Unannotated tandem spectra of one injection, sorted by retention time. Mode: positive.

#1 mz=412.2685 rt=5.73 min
**over 50%** 357.2720
**10 to 50%** 119.0676 / 135.1001 / 261.1742 / 358.2795 / 395.2216
**up to 10%** 107.0683 / 121.0837 / 135.0643 / 147.1010 / 149.1180 / 161.1168 / 175.0979 / 195.1250 / 211.1335 / 229.1811 / 243.2009 / 247.1579 / 249.1788 / 275.1891 / 316.2391 / 321.2521

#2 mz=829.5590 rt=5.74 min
**over 50%** 437.1891 / 437.2603
**10 to 50%** 415.2760 / 438.1918 / 438.2603 / 829.5596
**up to 10%** 416.2760 / 439.2635 / 757.5201 / 825.5585 / 826.5622

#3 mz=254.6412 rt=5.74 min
**over 50%** 225.1208
**10 to 50%** 83.0656 / 95.0649 / 107.0679 / 109.0843 / 123.0262 / 149.1157 / 164.0616 / 168.0672 / 170.0634 / 171.0721 / 177.0718 / 184.0837 / 191.0866 / 204.1002 / 216.1174 / 234.1254
**up to 10%** 93.0489 / 161.1273 / 226.1224 / 237.0728 / 241.0669

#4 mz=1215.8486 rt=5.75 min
**over 50%** 823.5424
**10 to 50%** 437.2610 / 824.5464 / 825.5502 / 829.5593
**up to 10%** 830.5585

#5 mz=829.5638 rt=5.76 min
**over 50%** 437.2606
**10 to 50%** 415.2761 / 437.1893 / 438.1960 / 438.2640 / 829.5579
**up to 10%** 433.2961 / 439.2674 / 456.2789

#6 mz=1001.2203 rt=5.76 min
**over 50%** 608.4205 / 608.9219
**10 to 50%** 357.2745 / 609.4231 / 609.9238
**up to 10%** 358.2766 / 421.2919 / 590.9249 / 599.9185 / 600.4163 / 610.4223 / 610.9351 / 823.5400 / 824.5440

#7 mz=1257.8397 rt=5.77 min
**over 50%** 473.2379
**10 to 50%** 474.2393 / 475.2372
**up to 10%** 476.2384 / 865.5357 / 866.5413

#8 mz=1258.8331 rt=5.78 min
**over 50%** 473.2383
**10 to 50%** 474.2396 / 475.2344
**up to 10%** 437.2628 / 476.2386 / 865.5346 / 866.5490 / 867.5475

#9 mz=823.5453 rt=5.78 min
**over 50%** 823.5442
**10 to 50%** 416.2794 / 431.2579 / 432.2544 / 437.1878 / 437.2588 / 449.2641 / 627.3947 / 627.8989
**up to 10%** 415.2862 / 417.2692 / 433.2486 / 433.2873 / 435.2636 / 438.2736 / 468.2802 / 544.3252 / 609.3795 / 609.8782 / 624.6233 / 628.3894 / 628.9042

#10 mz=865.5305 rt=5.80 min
**over 50%** 473.2379 / 474.2392
**10 to 50%** 80.9273 / 357.2705 / 437.2591 / 438.2583 / 475.2300 / 476.2449
**up to 10%** 82.9257 / 86.0777 / 103.0608 / 226.0438 / 370.1778 / 435.3022 / 470.2102 / 535.3216 / 578.6401 / 617.2886 / 809.0490 / 834.1381 / 845.5093 / 851.5212

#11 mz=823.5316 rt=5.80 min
**over 50%** 415.2767 / 431.2653 / 437.1833 / 449.2531 / 467.2824 / 627.3947 / 627.9019
**10 to 50%** 362.9830 / 431.1901 / 432.1783 / 432.2522 / 433.2542 / 433.2729 / 435.2395 / 437.2520 / 479.2435 / 601.8855 / 609.3902 / 627.7264 / 628.3943 / 628.8719 / 647.1953

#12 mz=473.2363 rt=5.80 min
**over 50%** 415.2799
**10 to 50%** 365.1775 / 413.2300 / 416.2838 / 431.2329 / 433.2955 / 437.2635 / 449.2565 / 467.2646
**up to 10%** 80.9102 / 80.9273 / 81.0511 / 82.9286 / 83.0448 / 140.0504 / 200.9418 / 234.0901 / 295.0852 / 304.9702 / 438.2745 / 450.2616 / 473.2358

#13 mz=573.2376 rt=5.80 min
**over 50%** 437.2599
**10 to 50%** 415.2754 / 431.2432 / 438.2628 / 505.2481
**up to 10%** 181.0698 / 183.0989 / 301.0046 / 353.1974 / 379.2422 / 392.1459 / 408.2375 / 411.2209 / 444.1711 / 450.2578 / 455.2878 / 477.2025 / 506.2469 / 513.1554 / 527.1655 / 532.1909 / 557.2606

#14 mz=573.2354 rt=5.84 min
**over 50%** 437.2580
**10 to 50%** 90.9591 / 438.2596 / 449.2450 / 467.2582 / 505.2372
**up to 10%** 86.0773 / 128.9371 / 143.0645 / 144.9415 / 158.9485 / 165.0301 / 181.0811 / 221.0077 / 229.1441 / 262.9118 / 416.2784 / 431.2178 / 442.7128 / 495.1598 / 529.1895 / 545.1786

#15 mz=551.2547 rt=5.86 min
**over 50%** 437.2607
**10 to 50%** 298.8918 / 395.2181 / 415.2805 / 433.2910 / 438.2650 / 506.2709 / 537.4620
**up to 10%** 91.0267 / 158.9489 / 159.9556 / 210.0693 / 235.1263 / 268.2925 / 275.0182 / 300.8893 / 316.8537 / 375.2857 / 381.2296 / 441.3931 / 455.2687 / 505.2506

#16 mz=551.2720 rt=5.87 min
**over 50%** 437.2593
**10 to 50%** 438.2615 / 505.2442
**up to 10%** 86.0760 / 111.0643 / 115.9479 / 125.0461 / 158.9032 / 202.1098 / 232.8999 / 239.0048 / 322.8062 / 355.6960 / 362.1549 / 376.9801 / 413.2263 / 415.2740 / 431.2380 / 439.2727 / 467.2622 / 481.1879 / 506.2528

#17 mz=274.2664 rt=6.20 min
**over 50%** 274.2652
**10 to 50%** 97.0815 / 150.0857 / 200.9147
**up to 10%** 106.0656 / 254.2491 / 256.2462 / 257.2565

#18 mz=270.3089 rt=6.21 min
**over 50%** 270.3107
**10 to 50%** 109.0796 / 184.1910 / 186.2105 / 255.1038
**up to 10%** 101.0954 / 105.0500 / 132.9707 / 146.0910 / 177.0886 / 185.0080 / 188.9913 / 254.2358 / 263.0979

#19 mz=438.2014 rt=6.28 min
**over 50%** 99.9587 / 128.9420 / 140.9503 / 185.1197 / 194.9990 / 217.1348 / 233.0312 / 261.0854 / 293.1688 / 391.2292
**10 to 50%** 189.0405 / 232.9058 / 365.1376 / 435.2392

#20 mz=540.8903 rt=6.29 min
**over 50%** 200.9388
**10 to 50%** 90.9568 / 95.0697 / 158.9472 / 185.0692 / 197.0721 / 284.2848 / 336.9226 / 351.1809 / 404.9179 / 537.3996
**up to 10%** 84.0226 / 201.9408 / 218.9081 / 218.9873 / 256.2550 / 266.9703 / 268.9326 / 279.1190 / 300.2789 / 379.1909 / 485.2703

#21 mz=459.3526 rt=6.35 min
**over 50%** 459.3478
**10 to 50%** 157.0729
**up to 10%** 81.0488 / 93.0516 / 123.0246 / 198.9847 / 200.1858 / 300.0555 / 320.2596 / 321.0548 / 342.8756 / 375.2297 / 394.3190 / 456.1983 / 456.3387 / 457.1459

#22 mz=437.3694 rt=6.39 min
**over 50%** 147.1034 / 184.8744 / 287.2353 / 403.3216
**10 to 50%** 95.0659 / 110.0567 / 119.0707 / 138.1202 / 148.1011 / 157.9465 / 176.0248 / 176.9678 / 191.1270 / 225.0471 / 230.9721 / 270.1184 / 340.3244 / 367.2841 / 385.3082 / 402.3293 / 411.2401 / 435.2211

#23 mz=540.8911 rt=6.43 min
**over 50%** 200.9404
**10 to 50%** 226.9407 / 312.2853
**up to 10%** 123.0989 / 131.1437 / 209.0668 / 244.8777 / 268.9298 / 292.8737 / 311.2976 / 312.3080 / 336.9243 / 347.2778 / 436.2731 / 444.2098 / 446.1436 / 538.3917

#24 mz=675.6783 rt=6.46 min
**over 50%** 200.9395
**10 to 50%** 128.9420 / 336.9177 / 673.4495
**up to 10%** 92.0309 / 121.0830 / 153.0335 / 174.9446 / 264.8760 / 264.9156 / 268.9283 / 280.2625 / 291.8351 / 303.2965 / 306.9042 / 315.1956 / 321.3111 / 337.0955 / 338.1048 / 402.7912 / 431.2839 / 587.3347

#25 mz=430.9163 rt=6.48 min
**over 50%** 90.9580
**10 to 50%** 156.9692 / 158.9507 / 168.9822 / 226.9376 / 227.9476 / 251.0587 / 311.2868 / 331.1592 / 395.2497
**up to 10%** 109.0842 / 184.8696 / 241.1056 / 295.0287 / 313.2854 / 325.3161 / 375.1510 / 405.1844 / 427.1759 / 429.2913 / 429.3386

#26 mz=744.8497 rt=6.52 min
**over 50%** 200.9397
**10 to 50%** 128.9364 / 158.9513 / 226.9395 / 336.9184 / 380.8240 / 404.8375 / 411.1527 / 464.0829 / 472.8945 / 582.8673
**up to 10%** 133.0693 / 184.1606 / 201.9430 / 250.1664 / 268.9227 / 297.1369 / 338.8472 / 347.0388 / 416.2940 / 472.8297 / 662.2221

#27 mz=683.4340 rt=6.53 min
**over 50%** 683.4326
**10 to 50%** 530.8652
**up to 10%** 114.0346 / 119.0661 / 128.9378 / 147.0491 / 166.0464 / 200.9457 / 230.9885 / 266.9364 / 286.9779 / 299.0451 / 310.9167 / 328.8841 / 339.2649 / 344.8580 / 346.7765 / 434.9037 / 456.8323 / 526.7865 / 598.8596 / 679.9384

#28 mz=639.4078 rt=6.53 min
**over 50%** 639.4135
**10 to 50%** 158.9478 / 174.9358 / 184.8762 / 301.1310
**up to 10%** 105.0894 / 196.9701 / 217.9190 / 246.1071 / 247.8886 / 261.1766 / 299.0429 / 301.0631 / 341.1978 / 360.3172 / 365.9578 / 407.3030 / 437.1924 / 437.2495 / 503.2251 / 572.8459 / 637.2191

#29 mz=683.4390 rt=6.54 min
**over 50%** 683.4360
**10 to 50%** 200.9350 / 345.1458 / 438.0463 / 680.4829
**up to 10%** 85.0281 / 140.9405 / 153.1132 / 226.9444 / 249.1817 / 251.0821 / 283.2563 / 297.8147 / 323.1550 / 396.9364 / 401.2469 / 430.9753 / 509.3787 / 547.2379 / 573.1732 / 603.7358 / 637.1385

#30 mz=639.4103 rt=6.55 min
**over 50%** 639.4072
**10 to 50%** 627.9533
**up to 10%** 132.9765 / 133.0862 / 162.9628 / 200.9362 / 226.8622 / 226.9431 / 242.8384 / 295.8662 / 296.1230 / 298.1396 / 309.1228 / 332.2960 / 343.1321 / 373.1152 / 426.1651 / 437.2754 / 544.6439 / 567.3054 / 575.0963 / 637.3536

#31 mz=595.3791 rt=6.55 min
**over 50%** 595.3773
**10 to 50%** 200.9404 / 252.8658 / 593.3567
**up to 10%** 119.0669 / 158.9476 / 183.0893 / 211.1204 / 221.1443 / 256.2512 / 258.0335 / 302.8901 / 310.9059 / 320.8539 / 321.8523 / 359.1519 / 363.2372 / 365.2096 / 477.3573 / 490.3014 / 592.5319 / 593.4041

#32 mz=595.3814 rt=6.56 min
**over 50%** 595.3830
**10 to 50%** 184.8722 / 200.9391 / 312.3186 / 340.3484
**up to 10%** 158.9481 / 181.0901 / 200.0874 / 221.1265 / 226.9408 / 252.8633 / 253.8668 / 281.2328 / 283.2646 / 320.8559 / 345.0721 / 346.7800 / 394.8850 / 445.1548 / 460.8663 / 465.2299 / 593.3268

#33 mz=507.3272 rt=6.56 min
**over 50%** 507.3283
**10 to 50%** 128.9409 / 174.9366 / 381.1864 / 431.1647 / 505.4381
**up to 10%** 142.0411 / 163.1349 / 167.0634 / 184.8848 / 193.0728 / 211.0859 / 274.2647 / 275.1487 / 317.0677 / 365.1606 / 374.3080 / 435.2484 / 437.1786 / 438.1938 / 449.2285 / 468.2745

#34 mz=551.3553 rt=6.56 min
**over 50%** 551.3524
**10 to 50%** 298.3398 / 307.2274 / 549.3826
**up to 10%** 95.0307 / 118.9524 / 157.0304 / 173.0129 / 200.9447 / 218.1049 / 243.0953 / 283.2522 / 345.2307 / 363.2873 / 378.1881 / 437.2742 / 438.2690 / 471.2366 / 503.0957 / 505.3502 / 523.2999 / 549.3328

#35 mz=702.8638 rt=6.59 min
**over 50%** 226.9407
**10 to 50%** 148.9383 / 158.9508 / 167.0603 / 184.0590 / 226.8680 / 274.0920 / 292.9178 / 367.9226 / 430.9110 / 437.1879
**up to 10%** 90.9552 / 238.1038 / 294.8527 / 313.0187 / 354.9231 / 431.8404 / 497.2185 / 543.2752 / 592.1447 / 666.9011 / 699.3460

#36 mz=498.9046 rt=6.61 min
**over 50%** 158.9492
**10 to 50%** 90.9571 / 163.0210 / 184.8741 / 209.1405 / 226.9412 / 298.8516 / 388.1745 / 455.2154
**up to 10%** 146.8932 / 156.9743 / 159.9539 / 163.0600 / 246.8345 / 252.8747 / 348.8125 / 357.1360 / 366.2603 / 393.2114 / 452.3140 / 453.2604 / 482.2563

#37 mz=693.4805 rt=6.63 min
**over 50%** 693.4712
**10 to 50%** 90.9570 / 174.9417 / 191.0564 / 200.9406 / 216.9096 / 216.9341 / 217.9331 / 226.9393 / 238.9176 / 324.2846
**up to 10%** 111.0989 / 158.9492 / 223.1220 / 226.8669 / 261.1718 / 352.8767 / 353.1529 / 355.2712 / 417.2263 / 630.2053 / 665.2469

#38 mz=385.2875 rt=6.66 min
**over 50%** 385.2861
**10 to 50%** 152.1325 / 182.8821 / 349.0896
**up to 10%** 153.0357 / 162.8916 / 180.1662 / 184.8807 / 227.0556 / 299.1464 / 315.1835 / 318.3560 / 369.2001

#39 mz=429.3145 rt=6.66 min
**over 50%** 90.9579 / 158.9477 / 429.3129
**up to 10%** 91.9623 / 158.9878 / 159.9565 / 184.8679 / 226.9441 / 258.2383 / 261.0351 / 290.1705 / 311.2923 / 331.2795 / 334.1751 / 427.1229 / 427.2333 / 427.3442

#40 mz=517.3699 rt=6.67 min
**over 50%** 517.3735
**10 to 50%** 128.9364 / 141.0391 / 174.9356 / 184.8757 / 248.8963 / 284.2546 / 292.8636 / 293.2021 / 451.2889
**up to 10%** 134.9877 / 223.0584 / 226.9455 / 244.9660 / 256.2642 / 257.2628 / 315.1890 / 324.1518 / 358.8352 / 385.2724 / 515.2960 / 515.3359

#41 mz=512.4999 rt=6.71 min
**over 50%** 256.2570 / 283.2571 / 512.5045
**10 to 50%** 88.0597 / 205.1330 / 228.2269 / 284.2577 / 285.2632 / 285.2872 / 302.8480 / 309.2650 / 510.4946
**up to 10%** 175.0245 / 175.9414 / 229.2220 / 254.2347 / 255.2210 / 257.2633 / 258.2678 / 267.0876 / 311.2950 / 312.2812

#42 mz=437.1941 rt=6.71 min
**over 50%** 184.8778 / 437.1896
**10 to 50%** 133.0519 / 171.1053 / 252.8670 / 253.8795 / 267.1716 / 281.0458 / 318.2102
**up to 10%** 185.8742 / 211.1728 / 235.0383 / 257.1461 / 263.0827 / 319.2180 / 326.8266 / 333.1664 / 365.1937 / 367.1920 / 374.3050 / 402.3388 / 435.4430

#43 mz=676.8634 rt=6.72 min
**over 50%** 200.9397
**10 to 50%** 336.9223 / 338.3406
**up to 10%** 90.9570 / 128.9384 / 158.9560 / 163.0226 / 165.0415 / 233.2152 / 266.1439 / 268.9307 / 277.1769 / 330.2435 / 401.8984 / 402.9597 / 403.9220 / 404.9211 / 472.9160 / 574.1763 / 594.3911 / 668.0556 / 673.4421

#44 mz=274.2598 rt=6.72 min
**over 50%** 88.0559 / 106.0695 / 254.2461
**10 to 50%** 83.0399 / 83.0791 / 102.0791 / 121.0129 / 122.0869 / 150.0560 / 182.0836 / 187.8603 / 194.0847 / 201.1506 / 213.2321 / 230.2333 / 255.2398 / 256.2569

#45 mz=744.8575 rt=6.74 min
**over 50%** 200.9390
**10 to 50%** 127.0230 / 226.9380 / 336.9203 / 404.9058
**up to 10%** 109.0820 / 151.0191 / 158.9486 / 175.0259 / 201.9472 / 227.9423 / 293.8575 / 310.9112 / 334.8231 / 339.0602 / 358.1355 / 430.1113 / 474.8586 / 558.0015 / 600.9050 / 639.9810 / 667.9355

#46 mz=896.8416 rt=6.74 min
**over 50%** 226.9401
**10 to 50%** 129.9785 / 140.0517 / 226.8953 / 247.0572 / 336.9328 / 352.8032 / 352.9079 / 378.9110 / 420.8999 / 422.8862 / 488.7952 / 488.8923 / 556.8822 / 558.8468 / 713.5026 / 895.0663
**up to 10%** 163.0222 / 242.9326 / 285.0009 / 446.8894 / 498.8751

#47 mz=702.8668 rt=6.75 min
**over 50%** 226.9400
**10 to 50%** 158.9491 / 226.8665 / 295.8599 / 362.9267
**up to 10%** 90.9558 / 128.9435 / 159.9537 / 176.9579 / 184.0561 / 215.0545 / 227.9446 / 230.9485 / 264.2542 / 299.0452 / 322.2286 / 364.8754 / 433.1862 / 434.4731 / 447.3451 / 498.2230 / 686.3817

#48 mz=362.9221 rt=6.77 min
**over 50%** 90.9577
**10 to 50%** 158.9494 / 226.9371
**up to 10%** 103.0378 / 109.0765 / 189.0825 / 197.0453 / 251.0441 / 325.1817 / 326.1424 / 361.1398 / 361.2393

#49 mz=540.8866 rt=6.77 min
**over 50%** 200.9408
**10 to 50%** 158.9514 / 256.2546 / 311.2870 / 407.2335
**up to 10%** 95.0309 / 112.0988 / 139.0941 / 180.1000 / 184.8779 / 201.9385 / 226.9380 / 274.2652 / 283.2509 / 284.2851 / 312.3000 / 314.1926 / 345.1794 / 414.2068 / 518.8376 / 523.2623 / 538.5511

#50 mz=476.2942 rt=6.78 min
**over 50%** 476.2980
**10 to 50%** 184.8785 / 420.2415 / 421.2320 / 473.3414 / 474.3463
**up to 10%** 90.9619 / 121.0828 / 162.0799 / 165.0744 / 200.9370 / 223.0530 / 240.2205 / 249.0815 / 347.1668 / 418.2137 / 429.3412 / 433.0787 / 446.3408 / 447.8727 / 457.3247 / 473.4632

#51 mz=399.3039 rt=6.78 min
**over 50%** 399.3037
**10 to 50%** 290.6911
**up to 10%** 83.0653 / 97.0822 / 158.9592 / 161.0750 / 184.0568 / 283.2556 / 315.1444 / 316.0235 / 337.1754 / 357.1311 / 360.3168 / 397.2586

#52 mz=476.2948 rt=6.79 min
**over 50%** 476.2950
**10 to 50%** 420.2256 / 474.2741
**up to 10%** 83.0414 / 89.0401 / 184.8864 / 193.0083 / 200.9433 / 204.9180 / 212.1897 / 227.0329 / 237.1574 / 238.1244 / 240.2202 / 289.1787 / 291.1388 / 305.1598 / 363.1069 / 365.1597 / 417.2602 / 433.7889 / 474.3944

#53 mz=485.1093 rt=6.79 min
**over 50%** 485.1104
**10 to 50%** 85.0800 / 90.9547 / 164.9118 / 184.8785 / 196.0858 / 228.2210 / 255.2191 / 283.2542 / 286.3026 / 317.0793 / 354.1582 / 437.2520 / 439.2661 / 483.2645
**up to 10%** 197.1032 / 216.0871 / 240.2281 / 311.2821 / 421.1319 / 465.2498 / 483.2102

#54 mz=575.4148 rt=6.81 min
**over 50%** 575.4128
**10 to 50%** 90.9564 / 159.9567 / 200.9402 / 237.1350 / 573.4030
**up to 10%** 184.8733 / 261.1039 / 264.9176 / 266.9048 / 277.1286 / 303.0269 / 305.8819 / 397.3283 / 437.1635 / 437.1936 / 437.2593 / 438.1990 / 439.0382 / 460.3507 / 475.3698 / 572.4578

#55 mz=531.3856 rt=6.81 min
**over 50%** 283.2542 / 531.3846
**10 to 50%** 90.9568 / 158.9490 / 311.2817
**up to 10%** 120.9748 / 176.0282 / 191.0151 / 200.9428 / 201.0792 / 201.1540 / 226.9315 / 245.0667 / 255.2209 / 256.2584 / 284.2563 / 326.9355 / 337.0572 / 377.1538 / 437.1909 / 466.3383 / 473.3257

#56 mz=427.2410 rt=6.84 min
**over 50%** 90.9572 / 158.9510
**10 to 50%** 226.9392 / 427.2409
**up to 10%** 100.0605 / 136.9710 / 175.1371 / 184.8785 / 191.1653 / 237.1030 / 254.9994 / 279.1647 / 293.1113 / 301.1389 / 315.1201 / 320.2977 / 324.3267 / 357.1402 / 358.1448 / 365.1872 / 425.0573 / 425.3578

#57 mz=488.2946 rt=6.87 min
**over 50%** 488.2964
**10 to 50%** 80.9284 / 90.9576 / 111.0611 / 121.0839 / 128.9373 / 148.0721 / 154.0428 / 158.9513 / 200.8886 / 216.9184 / 217.0318 / 226.9394 / 240.2245 / 241.2271 / 259.0795 / 273.1754 / 288.1514 / 331.0580 / 485.0995 / 485.7102 / 486.3684

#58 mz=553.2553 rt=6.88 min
**over 50%** 553.2556
**10 to 50%** 419.1824 / 550.6258
**up to 10%** 80.9298 / 90.9603 / 143.0717 / 177.0813 / 210.0395 / 216.9107 / 225.0658 / 254.2338 / 285.1072 / 290.8435 / 296.3295 / 299.3448 / 348.1742 / 420.1891 / 421.2122 / 506.4470 / 550.5201 / 551.3619 / 551.6315

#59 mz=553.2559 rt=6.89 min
**over 50%** 553.2551
**10 to 50%** 419.1809 / 550.6287 / 551.6367
**up to 10%** 90.9560 / 109.0554 / 128.9323 / 133.0886 / 140.0516 / 158.9475 / 180.9012 / 216.9196 / 226.9398 / 240.2256 / 243.1342 / 288.2467 / 298.3359 / 313.1728 / 391.0955 / 437.2525 / 485.1155 / 551.3557

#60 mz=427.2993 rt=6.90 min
**over 50%** 90.9573 / 158.9481 / 427.2990
**10 to 50%** 184.8771 / 226.9381
**up to 10%** 135.0091 / 156.9775 / 176.9594 / 189.0007 / 196.0734 / 197.1154 / 225.0526 / 237.0955 / 278.1500 / 292.1544 / 301.1416 / 315.1143 / 333.1547 / 358.1470 / 367.1998 / 425.1956 / 425.2850

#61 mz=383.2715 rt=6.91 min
**over 50%** 383.2700
**10 to 50%** 171.0533 / 184.8777
**up to 10%** 80.9290 / 90.9588 / 91.0333 / 136.0035 / 165.1488 / 182.8775 / 190.9057 / 193.0706 / 197.0645 / 205.1831 / 237.0941 / 250.1654 / 301.0851 / 311.2448 / 319.1408 / 352.2838 / 365.3175 / 381.1903

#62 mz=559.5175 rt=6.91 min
**over 50%** 559.5146
**10 to 50%** 218.9081 / 283.2581 / 357.1342
**up to 10%** 90.9575 / 140.1361 / 158.9490 / 226.9070 / 226.9436 / 240.2250 / 242.9276 / 256.2558 / 288.1448 / 312.8665 / 320.2204 / 328.0602 / 353.2575 / 377.1884 / 401.2613 / 525.8486 / 556.3406 / 557.4310

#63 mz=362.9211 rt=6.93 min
**over 50%** 90.9577
**10 to 50%** 158.9486 / 226.9421
**up to 10%** 137.0956 / 184.8755 / 309.8906

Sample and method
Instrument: maXis
This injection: extract: methanol; strain: Porphyromonas sp. W7784; time: 72 h anaerobic incubation; method: polar C18 reverse phase, positive ESI, maXis Q-ToF; medium: reinforced clostridial medium with bile salts; run type: medium control
Title: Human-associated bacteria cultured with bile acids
